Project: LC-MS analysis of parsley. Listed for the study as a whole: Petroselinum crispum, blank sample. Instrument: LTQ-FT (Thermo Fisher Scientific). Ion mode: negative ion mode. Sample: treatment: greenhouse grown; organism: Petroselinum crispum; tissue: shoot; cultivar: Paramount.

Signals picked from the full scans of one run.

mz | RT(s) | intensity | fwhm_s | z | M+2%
521.1874 | 1815 | 5.2e4 | 38 | 1 | -
769.1655 | 1815 | 3.5e4 | 47 | 1 | -
359.1346 | 1815 | 2.1e4 | 46 | - | -
539.1981 | 1815 | 1.8e4 | 40 | 1 | -
541.2134 | 1819 | 1.1e5 | 58 | 1 | 10
353.1459 | 1819 | 1.0e5 | 21 | 1 | -
399.1509 | 1819 | 8.7e4 | 21 | 1 | -
495.2069 | 1819 | 5.0e4 | 34 | 1 | -
313.0960 | 1819 | 3.9e4 | 18 | - | -
267.0907 | 1819 | 1.8e4 | 18 | - | -
663.2677 | 1819 | 1.3e4 | 14 | - | -
251.0595 | 1819 | 1.2e4 | 18 | - | -
847.3444 | 1819 | 1.0e4 | 21 | - | -
323.1181 | 1824 | 4.4e4 | 18 | - | -
379.1612 | 1824 | 4.4e4 | 36 | 1 | -
387.1325 | 1824 | 3.8e4 | 26 | 1 | -
291.1090 | 1829 | 2.0e4 | 36 | - | -
703.2637 | 1829 | 1.5e4 | 25 | - | -
661.2543 | 1829 | 1.4e4 | 22 | - | -
561.1854 | 1833 | 8.3e4 | 27 | 1 | -
491.1758 | 1833 | 2.8e4 | 37 | 1 | -
537.1826 | 1833 | 2.8e4 | 45 | - | -
443.1771 | 1833 | 1.6e4 | 59 | - | -
321.1189 | 1833 | 1.4e4 | 30 | - | -
381.1769 | 1837 | 7.2e4 | 22 | 1 | -
395.1561 | 1837 | 2.9e4 | 38 | - | -
507.2062 | 1837 | 2.2e4 | 28 | - | -
441.1619 | 1837 | 2.1e4 | 41 | - | -
715.3026 | 1840 | 6.8e4 | 29 | 1 | 14
519.1726 | 1840 | 3.6e4 | 41 | 1 | -
385.1173 | 1840 | 2.9e4 | 27 | - | -
877.3527 | 1843 | 5.1e4 | 24 | 1 | -
473.1916 | 1843 | 3.7e4 | 29 | - | -
427.1835 | 1843 | 2.7e4 | 29 | 1 | -
345.1192 | 1843 | 2.4e4 | 34 | - | -
925.3580 | 1843 | 1.8e4 | 13 | - | -
813.3444 | 1843 | 1.5e4 | 24 | - | -
461.1425 | 1843 | 1.4e4 | 12 | - | -
469.1573 | 1843 | 1.1e4 | 47 | - | -
505.1588 | 1843 | 1.0e4 | 43 | - | -
673.2919 | 1846 | 1.3e5 | 23 | 1 | -
1159.4691 | 1846 | 5.0e4 | 12 | - | -
481.1938 | 1846 | 4.9e4 | 23 | 1 | -
719.2785 | 1846 | 4.0e4 | 23 | 1 | -
763.3140 | 1846 | 3.8e4 | 12 | - | -
426.1619 | 1846 | 3.8e4 | 15 | - | -
809.3055 | 1846 | 3.5e4 | 12 | 1 | -
727.3390 | 1846 | 3.4e4 | 15 | - | -
945.3027 | 1846 | 3.2e4 | 12 | - | -
845.3658 | 1846 | 2.9e4 | 15 | - | -
825.3073 | 1846 | 2.5e4 | 15 | 1 | -
550.1929 | 1846 | 2.4e4 | 19 | 1 | -
873.3609 | 1846 | 2.2e4 | 22 | - | -
537.0965 | 1846 | 2.1e4 | 30 | - | -
687.2656 | 1846 | 2.0e4 | 15 | - | -
777.2411 | 1846 | 1.7e4 | 12 | - | -
497.1888 | 1846 | 1.6e4 | 49 | - | -
571.2597 | 1846 | 1.6e4 | 15 | - | -
589.2646 | 1846 | 1.5e4 | 23 | - | -
569.2084 | 1846 | 1.4e4 | 15 | - | -
859.2916 | 1846 | 1.3e4 | 12 | 1 | -
435.1495 | 1846 | 1.3e4 | 33 | - | -
913.3158 | 1846 | 1.2e4 | 19 | - | -
451.1830 | 1846 | 1.2e4 | 57 | - | -
493.1270 | 1846 | 9.9e3 | 19 | - | -
508.0878 | 1846 | 9.6e3 | 19 | - | -
445.1385 | 1849 | 1.0e5 | 23 | 1 | -
831.2590 | 1849 | 7.7e4 | 13 | 1 | -
355.1070 | 1849 | 5.9e4 | 38 | 1 | -
399.1297 | 1849 | 5.1e4 | 16 | 1 | -
787.2320 | 1849 | 4.5e4 | 22 | 1 | -
381.1227 | 1849 | 3.4e4 | 23 | 1 | -
549.1457 | 1849 | 2.3e4 | 67 | - | -
1091.3705 | 1849 | 2.0e4 | 29 | - | -
179.0562 | 1849 | 1.5e4 | 244 | - | -
467.1776 | 1849 | 1.3e4 | 26 | - | -
885.3695 | 1849 | 1.1e4 | 19 | - | -
237.0440 | 1849 | 1.1e4 | 22 | - | -
617.2082 | 1849 | 1.0e4 | 38 | - | -
582.2764 | 1852 | 1.0e5 | 32 | 1 | -
511.2030 | 1852 | 3.9e4 | 38 | 1 | -
161.0457 | 1852 | 1.2e4 | 59 | - | -
671.2781 | 1852 | 1.0e4 | 19 | - | -
299.0776 | 1852 | 1.0e4 | 32 | - | -
309.1192 | 1856 | 1.4e5 | 59 | 1 | -
445.1926 | 1856 | 1.2e5 | 29 | 1 | -
509.1875 | 1856 | 1.2e5 | 33 | 1 | -
371.1559 | 1856 | 7.7e4 | 21 | 1 | -
377.1453 | 1856 | 3.5e4 | 33 | - | -
389.1454 | 1856 | 3.3e4 | 34 | - | -
897.3196 | 1856 | 2.7e4 | 21 | - | -
465.1963 | 1856 | 1.8e4 | 25 | - | -
741.2465 | 1862 | 1.2e5 | 27 | 1 | -
495.2075 | 1862 | 1.0e5 | 27 | 1 | -
927.3341 | 1862 | 9.5e4 | 24 | 1 | 15
895.3071 | 1862 | 5.9e4 | 24 | - | -
714.3171 | 1862 | 4.7e4 | 18 | - | -
311.0987 | 1862 | 1.8e4 | 33 | - | -
847.3418 | 1862 | 1.5e4 | 26 | - | -
739.2269 | 1862 | 1.1e4 | 26 | - | -
783.2552 | 1866 | 1.3e5 | 22 | 1 | -
218.1036 | 1866 | 1.3e5 | 26 | 1 | -
711.2343 | 1866 | 1.2e5 | 22 | 1 | -
1159.3144 | 1866 | 4.0e4 | 18 | 1 | -
593.1728 | 1866 | 4.0e4 | 26 | 1 | -
501.2187 | 1866 | 3.4e4 | 31 | 1 | -
467.0965 | 1866 | 3.1e4 | 34 | - | -
494.1149 | 1866 | 2.9e4 | 32 | - | -
529.0935 | 1866 | 2.7e4 | 34 | - | -
841.2945 | 1866 | 2.4e4 | 26 | - | -
323.1345 | 1866 | 2.1e4 | 26 | - | -
437.2140 | 1866 | 1.9e4 | 22 | - | -
564.2629 | 1866 | 1.1e4 | 17 | - | -
469.0957 | 1866 | 1.1e4 | 29 | - | -
637.1546 | 1866 | 1.0e4 | 18 | - | -
881.2913 | 1870 | 3.9e4 | 26 | - | -
679.2453 | 1870 | 3.8e4 | 21 | - | -
331.0670 | 1870 | 2.2e4 | 33 | - | -
955.3250 | 1870 | 1.9e4 | 22 | - | -
503.1975 | 1870 | 1.8e4 | 26 | - | -
725.2504 | 1870 | 1.0e4 | 35 | - | -
449.1671 | 1875 | 3.9e4 | 39 | 1 | -
548.2704 | 1875 | 1.5e4 | 17 | - | -
527.2329 | 1875 | 1.4e4 | 25 | - | -
545.2058 | 1875 | 1.2e4 | 27 | - | -
543.1579 | 1875 | 1.0e4 | 17 | - | -
543.2286 | 1875 | 1.0e4 | 21 | - | -
773.2103 | 1875 | 9.7e3 | 35 | - | -
507.2075 | 1879 | 7.6e4 | 17 | 1 | -
337.1504 | 1879 | 6.4e4 | 30 | - | -
461.2028 | 1879 | 3.0e4 | 17 | - | -
609.2769 | 1879 | 2.3e4 | 17 | - | -
291.1088 | 1879 | 2.1e4 | 30 | - | -
706.2628 | 1879 | 1.2e4 | 31 | - | -
480.0738 | 1879 | 1.1e4 | 28 | - | -
505.1548 | 1879 | 9.6e3 | 25 | - | -
279.1087 | 1883 | 1.2e5 | 29 | - | -
341.0911 | 1883 | 9.6e4 | 31 | - | -
469.1910 | 1883 | 6.5e4 | 21 | - | -
643.2803 | 1883 | 3.4e4 | 29 | 1 | -
423.1872 | 1883 | 2.9e4 | 21 | - | -
421.0443 | 1883 | 2.5e4 | 29 | - | -
405.1765 | 1883 | 2.4e4 | 39 | - | -
813.3429 | 1883 | 1.5e4 | 25 | - | -
767.2517 | 1883 | 1.3e4 | 32 | - | -
525.2182 | 1887 | 7.5e4 | 25 | - | -
293.1244 | 1887 | 2.1e4 | 28 | - | -
479.2123 | 1887 | 1.6e4 | 27 | - | -
629.3030 | 1887 | 1.6e4 | 17 | - | -
364.1976 | 1887 | 1.0e4 | 21 | - | -
535.1666 | 1887 | 1.0e4 | 59 | - | -
951.2956 | 1892 | 1.1e5 | 30 | 1 | 13
825.3405 | 1892 | 5.4e4 | 18 | - | -
773.3440 | 1892 | 3.8e4 | 18 | - | -
791.2212 | 1892 | 2.4e4 | 14 | - | -
907.2688 | 1892 | 1.3e4 | 17 | - | -
955.3707 | 1892 | 1.1e4 | 15 | - | -
391.1242 | 1895 | 4.4e4 | 31 | 1 | -
705.2632 | 1895 | 2.9e4 | 27 | - | -
524.2066 | 1895 | 2.1e4 | 62 | - | -
331.1044 | 1895 | 1.6e4 | 18 | - | -
392.0768 | 1895 | 1.4e4 | 18 | - | -
837.3073 | 1895 | 1.4e4 | 22 | - | -
803.2248 | 1895 | 9.7e3 | 22 | - | -
533.1508 | 1898 | 1.2e5 | 34 | 1 | -
693.2608 | 1898 | 5.4e4 | 14 | 1 | -
325.0929 | 1898 | 5.4e4 | 34 | 1 | -
487.1455 | 1898 | 5.1e4 | 34 | 1 | -
963.2963 | 1898 | 4.6e4 | 26 | 1 | 17
817.2408 | 1898 | 4.5e4 | 22 | 1 | -
407.1555 | 1898 | 4.1e4 | 26 | 1 | -
361.1506 | 1898 | 1.9e4 | 22 | - | -
311.1352 | 1898 | 9.6e3 | 27 | - | -
513.1868 | 1902 | 2.6e4 | 25 | - | -
441.1629 | 1902 | 2.0e4 | 22 | - | -
325.1503 | 1902 | 1.5e4 | 26 | - | -
457.1925 | 1905 | 1.3e5 | 21 | 1 | -
411.1883 | 1905 | 9.2e4 | 17 | 1 | -
805.2383 | 1905 | 5.7e4 | 25 | 1 | -
451.2177 | 1905 | 3.2e4 | 18 | - | -
573.1195 | 1905 | 1.3e4 | 29 | - | -
899.2936 | 1905 | 1.1e4 | 14 | - | -
775.3200 | 1905 | 1.0e4 | 23 | - | -
559.1068 | 1905 | 9.7e3 | 30 | - | -
569.2118 | 1905 | 9.6e3 | 29 | - | -
607.1870 | 1909 | 1.8e4 | 25 | - | -
843.3108 | 1909 | 1.3e4 | 15 | - | -
402.0865 | 1913 | 4.2e4 | 35 | - | -
443.1781 | 1913 | 1.5e4 | 33 | - | -
375.0932 | 1916 | 7.7e4 | 29 | 1 | -
659.1821 | 1916 | 6.7e4 | 26 | 1 | -
741.2389 | 1916 | 6.5e4 | 20 | 1 | -
413.1701 | 1916 | 2.3e4 | 19 | - | -
643.1869 | 1916 | 1.6e4 | 19 | - | -
397.1731 | 1916 | 1.4e4 | 41 | - | -
697.2543 | 1916 | 1.2e4 | 28 | - | -
677.2676 | 1916 | 1.1e4 | 26 | - | -
167.0351 | 1916 | 1.1e4 | 25 | - | -
311.0807 | 1916 | 9.6e3 | 32 | - | -
485.1325 | 1916 | 9.5e3 | 20 | - | -
597.2024 | 1921 | 4.9e4 | 24 | - | -
302.0599 | 1921 | 3.9e4 | 45 | - | -
499.2029 | 1921 | 1.7e4 | 88 | - | -
465.1039 | 1921 | 1.5e4 | 33 | - | -
544.2031 | 1921 | 1.1e4 | 30 | - | -
823.3056 | 1924 | 6.7e4 | 20 | - | -
873.2848 | 1924 | 3.9e4 | 16 | - | -
481.1336 | 1924 | 2.6e4 | 56 | 1 | -
725.2449 | 1924 | 2.0e4 | 31 | - | -
815.3489 | 1924 | 1.5e4 | 16 | - | -
713.2145 | 1924 | 1.1e4 | 24 | - | -
759.3236 | 1924 | 1.1e4 | 23 | - | -
449.2019 | 1929 | 8.2e4 | 24 | 1 | -
526.1563 | 1929 | 4.1e4 | 42 | - | -
293.1243 | 1929 | 3.0e4 | 24 | - | -
313.0930 | 1929 | 2.8e4 | 35 | - | -
359.0981 | 1929 | 2.3e4 | 32 | - | -
501.1246 | 1929 | 2.1e4 | 28 | - | -
351.1157 | 1929 | 1.8e4 | 24 | - | -
405.1397 | 1929 | 1.7e4 | 24 | - | -
335.1352 | 1929 | 1.1e4 | 39 | - | -
379.1609 | 1933 | 4.4e4 | 24 | 1 | -
527.1916 | 1933 | 2.2e4 | 24 | - | -
603.1612 | 1933 | 1.8e4 | 23 | - | -
595.1865 | 1933 | 1.7e4 | 35 | - | -
481.1933 | 1933 | 1.3e4 | 41 | - | -
451.1849 | 1937 | 1.2e4 | 30 | - | -
909.2484 | 1941 | 6.8e4 | 18 | 1 | -
749.1764 | 1941 | 4.2e4 | 15 | - | -
315.0722 | 1941 | 3.5e4 | 32 | - | -
355.0888 | 1941 | 1.8e4 | 26 | - | -
455.1789 | 1941 | 1.7e4 | 51 | - | -
763.1957 | 1941 | 1.5e4 | 15 | - | -
389.1451 | 1941 | 1.4e4 | 30 | - | -
474.1434 | 1941 | 1.4e4 | 23 | - | -
797.2691 | 1941 | 1.3e4 | 18 | - | -
369.1375 | 1941 | 1.1e4 | 18 | - | -
895.2324 | 1944 | 1.1e5 | 14 | 1 | -
541.2141 | 1944 | 2.9e4 | 26 | 1 | -
495.2065 | 1944 | 1.8e4 | 26 | - | -
545.0898 | 1944 | 9.5e3 | 21 | - | -
236.0567 | 1948 | 1.9e4 | 37 | - | -
411.1885 | 1948 | 1.9e4 | 20 | 1 | -
383.1924 | 1948 | 1.4e4 | 20 | - | -
622.1790 | 1951 | 3.8e4 | 17 | - | -
513.2148 | 1951 | 2.1e4 | 49 | - | -
345.0827 | 1951 | 1.7e4 | 24 | - | -
395.1562 | 1954 | 6.1e4 | 36 | 1 | -
367.1594 | 1954 | 6.1e4 | 20 | 1 | -
385.1534 | 1954 | 5.4e4 | 17 | 1 | -
441.1611 | 1954 | 4.4e4 | 21 | 1 | -
357.1193 | 1954 | 4.0e4 | 24 | - | -
431.1586 | 1954 | 2.6e4 | 17 | - | -
403.1242 | 1954 | 2.3e4 | 28 | - | -
391.1237 | 1954 | 2.2e4 | 24 | 1 | -
505.1566 | 1954 | 2.1e4 | 33 | 1 | -
693.2220 | 1954 | 2.1e4 | 38 | 1 | -
521.1872 | 1954 | 1.6e4 | 37 | - | -
437.1300 | 1954 | 1.6e4 | 20 | - | -
621.1665 | 1954 | 1.3e4 | 26 | - | -
843.2749 | 1954 | 1.3e4 | 24 | - | -
476.0969 | 1954 | 9.5e3 | 24 | - | -
409.1716 | 1957 | 7.8e4 | 26 | - | -
605.2113 | 1957 | 5.9e4 | 22 | 1 | -
363.1661 | 1957 | 5.4e4 | 17 | 1 | -
483.1720 | 1957 | 2.2e4 | 33 | 1 | -
306.0766 | 1957 | 1.6e4 | 43 | - | -
925.3183 | 1957 | 1.6e4 | 23 | 1 | -
443.2126 | 1957 | 1.4e4 | 21 | 1 | -
811.2831 | 1957 | 1.3e4 | 24 | - | -
529.1226 | 1961 | 7.2e4 | 26 | 1 | 11
373.1139 | 1961 | 4.0e4 | 29 | 1 | -
511.1120 | 1961 | 3.8e4 | 26 | 1 | -
377.1454 | 1961 | 3.6e4 | 33 | 1 | -
485.1330 | 1961 | 3.1e4 | 26 | 1 | -
509.2206 | 1961 | 2.9e4 | 13 | - | -
395.1947 | 1961 | 1.7e4 | 23 | - | -
347.1712 | 1961 | 1.6e4 | 19 | - | -
607.1830 | 1961 | 1.6e4 | 29 | - | -
813.2622 | 1961 | 1.4e4 | 17 | - | -
463.2171 | 1961 | 1.2e4 | 14 | - | -
489.1604 | 1961 | 1.1e4 | 23 | - | -
406.1288 | 1965 | 6.6e4 | 26 | - | -
563.1252 | 1965 | 5.7e4 | 31 | - | -
477.1975 | 1965 | 4.2e4 | 29 | - | -
293.1242 | 1965 | 2.9e4 | 26 | - | -
519.1371 | 1965 | 2.7e4 | 31 | 1 | -
407.1531 | 1965 | 2.7e4 | 26 | - | -
361.1500 | 1965 | 1.6e4 | 23 | - | -
639.2120 | 1965 | 1.5e4 | 32 | - | -
337.1508 | 1965 | 1.5e4 | 39 | - | -
593.2091 | 1965 | 1.5e4 | 28 | - | -
625.2692 | 1965 | 9.9e3 | 16 | - | -
627.1563 | 1970 | 9.2e4 | 29 | 1 | -
475.1109 | 1970 | 2.9e4 | 25 | 1 | -
501.2187 | 1970 | 2.3e4 | 23 | - | -
553.2140 | 1970 | 1.9e4 | 47 | 1 | -
647.2190 | 1970 | 1.5e4 | 54 | - | -
390.1341 | 1974 | 3.9e4 | 31 | - | -
351.1315 | 1974 | 2.8e4 | 32 | 1 | -
428.1415 | 1974 | 1.3e4 | 10 | - | -
683.2389 | 1974 | 1.2e4 | 16 | - | -
507.2075 | 1977 | 1.1e5 | 21 | 1 | -
478.2050 | 1977 | 7.7e4 | 28 | - | -
570.1815 | 1977 | 5.0e4 | 13 | - | -
461.2008 | 1977 | 4.6e4 | 18 | 1 | -
377.1817 | 1977 | 4.5e4 | 21 | 1 | -
815.3171 | 1977 | 3.8e4 | 16 | 1 | -
419.1575 | 1977 | 3.1e4 | 28 | 1 | -
503.1415 | 1977 | 2.0e4 | 32 | - | -
666.2400 | 1977 | 1.4e4 | 28 | 1 | -
521.1546 | 1980 | 3.5e4 | 21 | 1 | -
515.2333 | 1980 | 1.2e4 | 28 | - | -
725.2491 | 1983 | 3.7e4 | 12 | - | -
431.1199 | 1983 | 2.8e4 | 37 | - | -
472.1579 | 1983 | 1.8e4 | 28 | - | -
367.1631 | 1983 | 1.8e4 | 28 | - | -
547.1316 | 1983 | 9.4e3 | 40 | - | -
204.0304 | 1986 | 3.6e4 | 28 | - | -
654.2012 | 1986 | 2.6e4 | 24 | 1 | -
493.1574 | 1986 | 2.5e4 | 28 | - | -
713.2870 | 1986 | 2.5e4 | 21 | 1 | -
311.0982 | 1986 | 1.9e4 | 24 | - | -
552.2067 | 1986 | 1.4e4 | 28 | - | -
383.1017 | 1986 | 1.3e4 | 28 | - | -
838.3050 | 1986 | 1.2e4 | 28 | - | -
449.1666 | 1989 | 1.2e5 | 31 | 1 | -
729.2815 | 1989 | 1.0e5 | 15 | 1 | -
795.3292 | 1989 | 8.5e4 | 21 | 1 | 28
609.1461 | 1989 | 8.4e4 | 21 | 1 | -
550.1929 | 1989 | 5.5e4 | 21 | 1 | -
345.1554 | 1989 | 5.1e4 | 24 | 1 | -
839.3181 | 1989 | 4.2e4 | 19 | 1 | -
564.1345 | 1989 | 3.9e4 | 21 | 1 | -
323.1348 | 1989 | 3.4e4 | 40 | 1 | -
737.3261 | 1989 | 2.2e4 | 15 | - | -
467.1548 | 1989 | 2.2e4 | 21 | - | -
807.2552 | 1989 | 2.1e4 | 14 | - | -
695.2863 | 1989 | 2.0e4 | 25 | - | -
381.1321 | 1989 | 2.0e4 | 21 | - | -
463.1813 | 1989 | 2.0e4 | 21 | - | -
671.1486 | 1989 | 1.8e4 | 22 | - | -
929.3819 | 1989 | 1.5e4 | 24 | - | -
408.1500 | 1989 | 1.3e4 | 18 | - | -
689.2662 | 1989 | 1.2e4 | 21 | - | -
819.3536 | 1989 | 1.1e4 | 18 | - | -
625.1962 | 1989 | 1.0e4 | 28 | - | -
697.3002 | 1989 | 1.0e4 | 33 | - | -
490.0784 | 1989 | 1.0e4 | 15 | - | -
405.1766 | 1994 | 1.3e5 | 28 | 1 | -
451.1825 | 1994 | 7.1e4 | 28 | 1 | -
809.2689 | 1994 | 5.4e4 | 22 | 1 | -
549.1103 | 1994 | 3.6e4 | 40 | - | -
597.2019 | 1994 | 3.5e4 | 34 | 1 | -
495.2075 | 1994 | 2.5e4 | 22 | - | -
1091.2920 | 1994 | 2.3e4 | 32 | 1 | -
569.2091 | 1994 | 2.3e4 | 21 | - | -
597.2803 | 1994 | 2.3e4 | 16 | - | -
335.1355 | 1994 | 2.0e4 | 31 | - | -
899.3394 | 1994 | 1.9e4 | 28 | - | -
727.2305 | 1994 | 1.7e4 | 21 | 1 | -
481.1871 | 1994 | 1.1e4 | 46 | - | -
657.1584 | 1994 | 1.1e4 | 16 | - | -
343.1034 | 1998 | 5.9e4 | 32 | 1 | -
521.1821 | 1998 | 3.2e4 | 16 | - | -
197.0457 | 1998 | 2.7e4 | 27 | - | -
381.1771 | 1998 | 2.5e4 | 24 | - | -
539.1649 | 1998 | 2.4e4 | 19 | - | -
567.1935 | 1998 | 1.3e4 | 19 | - | -
611.2155 | 2001 | 3.3e4 | 24 | 1 | -
251.1138 | 2001 | 2.6e4 | 28 | - | -
685.1987 | 2001 | 1.7e4 | 15 | - | -
555.1937 | 2001 | 1.7e4 | 28 | - | -
403.1238 | 2001 | 1.5e4 | 36 | - | -
449.1104 | 2001 | 1.2e4 | 23 | - | -
911.2976 | 2001 | 1.1e4 | 23 | - | -
573.1812 | 2001 | 1.0e4 | 16 | - | -
351.1180 | 2005 | 1.7e4 | 24 | - | -
537.1836 | 2005 | 1.4e4 | 49 | - | -
467.1812 | 2005 | 1.0e4 | 45 | - | -
325.0963 | 2010 | 6.9e4 | 23 | - | -
625.2720 | 2010 | 1.2e4 | 32 | - | -
398.1095 | 2010 | 1.2e4 | 19 | - | -
775.2723 | 2010 | 1.1e4 | 35 | - | -
469.1925 | 2014 | 8.6e4 | 24 | 1 | -
749.2509 | 2014 | 2.8e4 | 19 | - | -
841.2943 | 2014 | 1.9e4 | 15 | - | -
463.1470 | 2014 | 1.8e4 | 22 | - | -
417.1394 | 2014 | 1.7e4 | 22 | - | -
901.3544 | 2014 | 1.4e4 | 22 | - | -
411.1876 | 2014 | 1.3e4 | 22 | - | -
233.0669 | 2014 | 1.1e4 | 34 | - | -
411.1274 | 2017 | 6.8e4 | 21 | 1 | -
771.3291 | 2017 | 5.7e4 | 34 | 1 | -
925.2803 | 2017 | 5.3e4 | 18 | 1 | -
835.2778 | 2017 | 4.3e4 | 16 | - | -
405.1400 | 2017 | 3.8e4 | 24 | 1 | -
783.2964 | 2017 | 2.6e4 | 12 | - | -
359.1349 | 2017 | 2.1e4 | 30 | - | -
893.3512 | 2017 | 1.8e4 | 16 | - | -
